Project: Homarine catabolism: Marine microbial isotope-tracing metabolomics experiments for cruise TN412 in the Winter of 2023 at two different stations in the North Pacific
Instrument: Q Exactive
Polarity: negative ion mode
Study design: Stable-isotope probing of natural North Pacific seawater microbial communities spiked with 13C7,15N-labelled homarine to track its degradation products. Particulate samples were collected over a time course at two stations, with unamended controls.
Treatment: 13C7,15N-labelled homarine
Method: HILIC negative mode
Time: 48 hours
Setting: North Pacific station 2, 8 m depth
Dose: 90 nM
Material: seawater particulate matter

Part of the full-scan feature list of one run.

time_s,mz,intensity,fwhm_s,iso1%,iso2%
5,68.013,7.7e6,3,-,-
5,122.035,3.1e6,6,-,-
5,82.953,2.7e6,4,-,-
5,82.029,2.3e6,4,-,-
5,136.051,2.0e6,7,-,-
5,96.959,1.9e6,4,-,-
5,108.020,1.7e6,4,-,-
5,96.008,1.4e6,4,-,-
5,75.008,1.3e6,4,-,-
5,94.029,7.7e5,8,-,-
5,114.019,7.0e5,4,-,-
5,131.035,6.4e5,9,-,-
5,72.008,5.2e5,4,-,-
6,73.016,9.5e6,4,-,-
8,400.868,3.9e7,21,5,-
8,347.886,1.7e7,22,5,-
8,367.882,1.6e7,18,5,-
8,612.797,1.3e7,13,8,2
8,440.861,1.1e7,17,6,3
8,100.984,9.7e6,23,2,-
8,506.832,7.5e6,21,-,-
8,685.775,4.0e6,13,-,-
8,546.825,3.8e6,17,-,-
8,738.757,2.9e6,13,-,-
8,453.850,2.3e6,16,-,-
8,314.900,1.9e6,18,-,-
8,526.828,1.8e6,14,-,-
8,368.384,1.6e6,17,52,-
8,654.788,1.4e6,18,-,-
8,696.773,1.1e6,12,-,-
8,295.907,1.0e6,22,-,-
8,100.000,9.9e5,9,-,-
8,666.281,7.6e5,14,76,-
8,205.965,6.3e5,7,-,-
8,135.944,6.2e5,6,-,-
8,271.938,5.9e5,7,-,-
8,336.901,5.7e5,19,-,-
8,183.983,5.1e5,7,-,-
8,772.245,4.6e5,13,60,-
8,161.975,4.6e5,8,-,-
8,718.761,6.3e6,12,7,-
8,559.815,5.9e6,13,-,-
8,824.726,5.8e6,13,12,-
8,144.974,5.8e6,13,2,-
8,579.810,5.6e6,12,9,-
8,665.779,4.9e6,13,12,-
8,632.793,4.3e6,13,-,-
8,206.949,3.1e6,22,-,-
8,312.914,2.7e6,18,-,-
8,771.743,2.2e6,13,13,-
8,401.370,1.9e6,13,-,-
8,791.739,1.7e6,12,-,-
8,348.388,1.6e6,19,54,-
8,683.440,1.3e6,13,-,-
8,484.851,1.3e6,23,-,-
8,802.739,9.9e5,12,-,-
8,560.316,9.3e5,12,-,-
8,613.298,9.2e5,13,109,-
8,686.277,9.1e5,13,-,-
8,844.722,8.8e5,12,13,-
8,80.964,8.8e5,11,-,-
8,580.312,6.8e5,12,71,-
8,789.404,6.3e5,11,-,-
8,877.708,5.7e5,12,-,-
8,165.973,5.6e5,9,-,-
8,838.056,5.5e5,7,-,-
8,707.770,5.2e5,12,-,-
9,61.017,9.1e5,5,-,-
9,61.996,5.8e5,615,-,-
10,272.922,9.9e5,30,-,-
10,754.083,9.8e5,13,-,-
10,732.092,9.7e5,16,-,-
10,601.806,8.3e5,13,-,-
10,739.259,7.9e5,9,-,-
11,719.263,7.2e5,13,-,-
11,255.233,6.6e5,405,-,-
11,633.294,6.5e5,13,57,-
11,402.872,5.2e5,24,-,-
12,507.836,4.6e5,16,-,-
14,145.983,1.2e6,49,-,-
15,80.011,1.9e6,28,-,-
15,61.001,4.8e5,36,-,-
16,145.051,6.4e5,6,-,-
17,106.040,9.3e6,6,6,-
17,91.029,1.4e6,6,-,-
17,132.056,7.1e5,6,-,-
17,105.045,5.2e5,4,-,-
18,109.040,1.3e6,8,-,-
18,82.040,1.1e6,6,-,-
18,120.056,5.2e5,5,-,-
23,61.995,5.9e6,625,-,-
23,62.996,4.5e6,221,-,-
23,61.987,2.0e6,48,-,-
37,80.011,1.4e6,33,-,-
44,61.017,5.7e5,16,-,-
61,120.056,6.7e5,9,-,-
67,61.017,5.8e5,9,-,-
73,94.979,7.0e5,75,-,-
80,298.943,4.9e5,8,-,-
86,293.176,5.7e5,11,-,-
87,91.029,1.3e6,12,-,-
87,109.040,1.2e6,18,-,-
87,120.056,6.2e5,20,6,-
87,105.045,5.5e5,16,-,-
90,166.054,9.4e5,84,-,-
91,80.011,7.8e5,51,-,-
92,61.987,2.0e6,43,-,-
93,223.020,6.7e5,5,10,-
94,109.040,1.2e6,5,-,-
96,171.138,5.6e5,11,-,-
99,157.123,1.7e6,7,12,-
103,177.091,5.6e5,6,-,-
104,143.107,6.1e5,7,-,-
107,106.040,1.4e7,16,6,1
107,107.035,2.6e6,12,5,-
107,91.029,2.0e6,10,5,-
107,109.040,1.9e6,17,6,-
107,65.013,1.6e6,12,3,-
107,82.040,1.5e6,13,-,-
107,132.056,1.3e6,34,8,5
107,145.051,8.5e5,16,-,-
107,120.056,8.5e5,16,-,-
107,121.051,8.0e5,11,-,-
107,159.084,7.7e5,5,-,-
107,81.045,7.2e5,19,-,-
107,133.051,6.7e5,16,-,-
107,136.051,6.2e5,17,-,-
107,110.035,6.0e5,12,-,-
107,130.040,5.9e5,34,-,-
107,118.040,5.5e5,8,-,-
107,163.062,5.5e5,7,-,-
107,131.035,5.4e5,15,-,-
107,66.009,5.0e5,11,-,-
107,150.066,4.9e5,17,-,-
107,147.067,4.9e5,15,-,-
107,157.051,4.7e5,9,-,-
107,171.067,4.6e5,34,-,-
107,122.035,4.5e5,7,-,-
108,61.987,2.1e6,13,-,-
112,61.017,4.7e5,5,-,-
118,61.987,1.9e6,7,-,-
118,207.012,1.2e6,5,11,4
129,109.040,1.3e6,12,-,-
129,149.060,4.8e5,5,-,-
130,61.987,2.1e6,30,-,-
131,115.075,1.0e6,6,7,-
134,91.021,3.4e6,5,-,-
137,135.044,7.3e5,4,-,-
138,237.124,5.4e5,5,12,-
144,132.056,7.9e5,22,-,-
145,80.011,5.5e5,31,-,-
156,61.987,1.9e6,6,-,-
171,81.045,5.5e5,24,-,-
172,109.040,1.9e6,20,-,-
172,123.055,5.7e5,16,-,-
175,61.987,2.1e6,17,-,-
177,130.040,5.3e5,13,-,-
177,118.040,4.7e5,13,9,-
178,61.987,2.1e6,5,-,-
183,61.987,2.1e6,4,-,-
187,61.987,2.3e6,4,-,-
188,106.040,1.6e7,39,5,1
188,107.035,3.9e6,19,5,-
188,109.040,2.7e6,23,5,-
188,91.029,2.3e6,39,6,14
188,132.056,2.1e6,20,6,-
188,82.040,1.8e6,22,4,8
188,121.051,1.3e6,14,-,-
188,145.051,1.3e6,27,7,-
188,120.056,1.2e6,39,-,-
188,105.045,1.0e6,7,-,-
188,133.051,9.5e5,27,-,-
188,163.062,8.9e5,22,8,-
188,136.051,7.9e5,30,9,-
188,130.040,7.5e5,28,-,-
188,134.035,7.3e5,31,-,-
188,171.067,7.0e5,31,-,-
188,148.051,7.0e5,34,9,-
188,157.051,6.9e5,22,7,-
188,118.040,6.8e5,27,-,-
188,124.051,6.7e5,16,-,-
188,82.029,6.3e5,39,-,-
188,147.067,6.2e5,32,8,-
188,123.055,6.0e5,23,8,-
188,150.066,5.9e5,39,9,-
188,66.009,5.8e5,15,-,-
188,122.035,5.6e5,11,-,-
188,159.067,5.4e5,27,11,-
188,110.035,5.3e5,32,-,-
188,186.078,5.1e5,27,10,-
188,111.055,4.9e5,27,-,-
188,175.062,4.5e5,15,-,-
188,177.078,4.5e5,16,-,-
189,80.011,4.6e5,211,-,-
192,61.987,2.1e6,14,-,-
194,100.984,1.0e6,21,-,-
196,65.013,1.6e6,48,-,-
196,68.013,7.4e5,39,-,-
202,131.035,1.0e6,7,7,3
203,82.040,8.7e5,5,-,-
